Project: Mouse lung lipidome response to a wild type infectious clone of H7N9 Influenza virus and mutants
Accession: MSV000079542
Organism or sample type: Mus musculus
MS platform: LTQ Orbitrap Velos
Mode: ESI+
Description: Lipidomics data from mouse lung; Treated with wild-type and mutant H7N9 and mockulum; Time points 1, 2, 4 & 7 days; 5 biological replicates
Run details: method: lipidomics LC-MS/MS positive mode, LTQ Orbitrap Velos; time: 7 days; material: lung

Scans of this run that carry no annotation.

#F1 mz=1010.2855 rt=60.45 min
<mz>248.924 264.952 266.961 280.972 297.110 325.033 341.037 355.123 356.209 369.708 371.155 372.059 402.387 429.326 433.393 434.472 435.314 445.110 460.261 473.430 515.315 593.414 794.726 837.767 910.615 928.095 992.586 993.600</mz>
<rel_int>101 127 567 843 152 137 456 785 131 135 905 128 89 254 331 359 617 999 91 103 137 149 102 102 169 124 296 154</rel_int>

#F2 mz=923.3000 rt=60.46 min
<mz>193.012 311.128 319.236 354.947 430.101 476.515 478.281 568.453 607.434 642.202 667.806 676.598 691.516 737.861 740.679 747.515 751.899 753.747 782.838 791.598 836.534 860.691 862.660 863.913 874.248 876.850 905.702 908.877</mz>
<rel_int>62 46 64 47 67 87 99 78 50 64 59 62 69 136 65 77 160 74 195 98 76 61 171 155 82 48 999 101</rel_int>

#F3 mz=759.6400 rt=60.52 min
<mz>184.000 184.944 281.081 391.310 392.333 393.333 463.216 491.326 504.220 618.657 661.569 700.668 741.636</mz>
<rel_int>999 51 22 28 29 27 23 25 21 148 108 32 170</rel_int>

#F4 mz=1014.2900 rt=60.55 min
<mz>267.010 281.075 325.084 341.143 341.946 345.098 372.146 415.172 431.230 439.331 446.178 519.188 521.167 525.161 565.247 580.551 672.682 702.677 730.507 747.503 757.895 773.775 792.139 819.107 956.999 979.475 995.615 996.891</mz>
<rel_int>480 999 916 594 393 328 975 421 554 318 332 439 316 374 355 496 364 381 379 322 792 364 313 330 678 313 352 345</rel_int>

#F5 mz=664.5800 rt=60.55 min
<mz>270.204 287.240 288.209 289.219 309.281 311.323 341.333 342.306 343.302 361.324 362.356 363.342 551.410 552.401 607.472 608.456 629.624 646.631 647.610</mz>
<rel_int>22 53 59 32 50 44 255 426 264 33 50 40 29 98 119 743 219 140 999</rel_int>

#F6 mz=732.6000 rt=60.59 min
<mz>184.028 339.399 340.320 341.284 364.269 365.289 366.284 368.333 369.287 392.315 393.331 394.322 591.607 592.237 714.639</mz>
<rel_int>375 23 40 27 62 101 49 29 23 96 175 120 999 42 86</rel_int>

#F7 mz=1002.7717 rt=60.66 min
<mz>277.211 364.232 403.202 577.720 623.638 720.745 746.650 764.558 771.033 786.397 807.909 810.699 830.660 868.034 870.426 898.243 902.802 903.817 921.748 939.894 940.928 942.943 943.718 957.747 958.885 966.947 984.988 985.892</mz>
<rel_int>148 209 111 105 138 178 146 149 118 100 153 102 136 120 105 119 94 180 156 455 155 327 173 250 96 100 999 184</rel_int>

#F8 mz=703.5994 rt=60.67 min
<mz>124.999 184.073 339.289 340.293</mz>
<rel_int>22 999 102 108</rel_int>

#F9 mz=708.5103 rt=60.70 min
<mz>184.073 185.077 186.078 439.204 495.266 551.328 607.391 663.454</mz>
<rel_int>286 75 27 45 672 999 572 116</rel_int>

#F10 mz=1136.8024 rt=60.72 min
<mz>565.220 603.730 614.707 632.724 638.145 650.716 794.788 812.532 956.956 974.889 1116.885 1118.825 1120.044</mz>
<rel_int>30 29 38 274 23 85 36 51 103 69 32 999 69</rel_int>

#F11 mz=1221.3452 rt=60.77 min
<mz>281.034 283.027 342.119 343.043 355.192 429.163 430.232 503.207 725.398 816.240 920.611 922.092 965.402 1171.406 1185.491 1187.244 1204.950</mz>
<rel_int>127 58 38 20 189 36 62 149 22 56 61 87 36 54 61 999 27</rel_int>

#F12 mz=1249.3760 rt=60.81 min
<mz>267.191 324.998 341.142 342.047 343.059 355.101 356.132 357.004 371.132 373.082 429.329 430.181 431.214 445.334 503.221 504.120 505.123 519.157 643.265 817.366 892.882 964.484 965.348 1186.394 1187.340</mz>
<rel_int>100 121 657 108 196 590 198 209 347 112 999 449 584 149 387 191 448 81 77 229 61 145 33 84 820</rel_int>

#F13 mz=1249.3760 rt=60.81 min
<mz>266.988 281.137 341.065 342.028 355.126 356.099 369.909 371.067 372.121 427.958 429.161 430.130 431.310 445.173 503.199 504.177 615.699 810.846 815.381 816.156 873.359 947.393 957.653 1170.452 1185.479 1186.379 1203.446 1217.965</mz>
<rel_int>108 249 58 98 617 313 96 247 137 54 612 630 77 351 545 552 40 69 161 46 103 72 51 61 90 999 102 75</rel_int>

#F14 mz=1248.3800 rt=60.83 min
<mz>251.004 267.071 281.167 325.000 327.358 340.986 355.099 369.179 371.083 415.076 429.110 430.028 445.115 489.247 503.126 519.237 577.163 593.143 651.147 806.643 810.841 941.843 945.564 947.534 1045.236 1183.212 1185.143</mz>
<rel_int>22 72 209 120 23 270 481 53 106 32 999 95 166 30 461 22 41 26 26 21 26 40 23 27 23 49 458</rel_int>

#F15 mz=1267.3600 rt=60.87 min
<mz>309.087 610.292 634.623 662.239 663.627 845.801 971.241 1011.151 1029.408 1057.304 1072.987 1103.175 1207.258 1251.364 1267.352</mz>
<rel_int>177 36 298 106 60 108 146 124 246 87 123 135 463 128 999</rel_int>

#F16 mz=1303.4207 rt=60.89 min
<mz>545.456 657.578 703.386 735.535 795.073 821.505 832.252 847.814 882.150 995.918 996.808 1237.042 1243.389 1244.725 1285.041 1285.999</mz>
<rel_int>82 129 101 40 94 148 80 51 54 406 999 41 125 163 206 115</rel_int>

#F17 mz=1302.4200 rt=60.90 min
<mz>326.956 579.097 594.451 677.499 694.456 704.551 707.760 724.672 742.848 761.777 800.663 807.265 821.832 875.095 993.620 994.808 995.855 1010.890 1045.690 1156.890 1178.074 1227.131 1242.699 1244.423 1261.547 1269.716 1284.292 1284.961</mz>
<rel_int>117 69 110 73 82 88 93 73 88 115 86 76 71 106 128 999 501 176 65 114 67 109 168 124 96 143 259 214</rel_int>

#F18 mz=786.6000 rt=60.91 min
<mz>184.034 184.882 601.647 602.661 603.654 645.625 725.579 726.589 727.571 767.729 768.742</mz>
<rel_int>999 74 48 62 28 64 44 522 239 29 77</rel_int>

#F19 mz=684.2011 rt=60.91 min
<mz>95.086 147.065 149.045 167.055 207.032 221.084 223.063 225.043 239.095 266.999 281.051 285.010 295.103 299.062 324.987 341.018 342.997 355.070 359.029 400.985 415.037 418.996 429.089 475.003</mz>
<rel_int>22 24 320 61 32 373 55 296 169 40 133 231 26 161 35 659 21 560 999 126 25 65 254 55</rel_int>

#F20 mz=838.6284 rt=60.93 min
<mz>183.969 651.580 652.567 653.591 654.561 655.558 756.569 761.544 777.701 778.629 779.613 780.606 791.590 820.665</mz>
<rel_int>689 22 49 999 89 50 55 28 59 716 271 48 59 27</rel_int>

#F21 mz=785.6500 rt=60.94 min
<mz>183.994 580.602 600.697 601.572 602.540 644.699 725.585 726.559 727.714 767.677</mz>
<rel_int>750 25 22 38 134 106 227 999 25 140</rel_int>

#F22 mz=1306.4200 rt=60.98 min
<mz>359.058 597.262 637.221 671.805 810.802 859.764 888.800 940.955 944.593 997.538 998.845 999.956 1014.800 1015.691 1066.454 1077.637 1107.875 1146.047 1174.302 1176.156 1246.950 1262.183 1288.755 1290.637</mz>
<rel_int>196 57 55 189 705 99 73 77 77 52 999 581 211 143 106 369 246 392 294 85 108 210 665 279</rel_int>

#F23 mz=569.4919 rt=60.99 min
<mz>149.166 159.149 177.220 184.074 191.063 197.045 201.138 205.119 211.121 215.192 225.152 239.146 241.198 267.222 285.251 303.288 337.287 423.238 506.446 509.176 511.438 513.474 523.649 524.489 533.542 539.437 551.429 552.405</mz>
<rel_int>34 39 46 33 63 64 41 34 67 238 53 37 34 641 999 103 38 29 43 75 66 120 67 106 35 30 949 107</rel_int>

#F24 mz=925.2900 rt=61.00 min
<mz>221.105 268.975 336.190 343.124 356.028 357.103 371.069 372.101 373.068 376.241 430.099 431.223 445.323 446.147 447.197 479.271 493.407 519.057 521.214 728.539 740.584 785.702 806.864 864.609 865.592 867.537 906.776 907.845</mz>
<rel_int>143 185 156 131 220 301 228 347 390 125 122 157 192 259 378 138 129 214 127 123 127 175 118 232 282 132 434 999</rel_int>

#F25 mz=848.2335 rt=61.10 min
<mz>207.004 237.029 266.954 311.077 341.083 355.034 371.093 385.121 429.082 445.096 459.155 503.083 533.159 707.689 788.639 789.667</mz>
<rel_int>92 999 31 153 62 145 140 60 111 139 67 24 50 42 71 29</rel_int>

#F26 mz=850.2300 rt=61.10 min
<mz>184.073 223.063 237.079 238.080 239.076 311.098 355.069</mz>
<rel_int>82 26 999 243 225 51 23</rel_int>

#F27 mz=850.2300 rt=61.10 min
<mz>206.999 237.029 238.035 239.001 311.112 312.070 313.059 341.008 355.070 356.173 357.021 371.063 372.061 373.039 387.090 429.103 430.092 431.105 445.092 446.190 447.083 459.103 460.209 461.173 535.178 708.595 709.745 790.571</mz>
<rel_int>107 999 322 260 133 60 64 38 100 41 77 116 56 70 44 58 36 61 82 79 119 45 41 48 61 44 123 54</rel_int>

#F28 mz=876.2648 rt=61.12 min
<mz>184.007 237.090 311.111 355.115 371.115 429.136 478.278 591.463 690.694 691.560 692.704 733.645 734.655 735.672 756.829 757.762 789.645 798.439 799.256 815.605 816.597 817.640 857.685 858.657</mz>
<rel_int>98 46 45 31 33 26 27 32 76 26 20 70 999 264 60 34 52 21 83 115 147 108 149 96</rel_int>

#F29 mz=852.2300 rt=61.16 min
<mz>184.073 225.060 237.079 238.080 239.076 240.077 241.073 311.098 312.097 313.094 355.070 357.067</mz>
<rel_int>239 27 999 429 562 102 33 31 25 41 25 29</rel_int>

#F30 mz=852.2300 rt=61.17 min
<mz>184.015 207.114 209.020 237.021 238.028 239.037 239.998 241.125 311.148 312.113 313.039 355.043 356.066 357.040 371.164 372.110 373.089 431.157 446.188 447.163 448.263 449.159 461.129 535.255 710.660 711.657 792.615 793.629</mz>
<rel_int>62 119 64 999 517 707 143 64 78 108 126 78 55 138 62 53 129 103 58 113 55 73 81 58 97 86 166 174</rel_int>
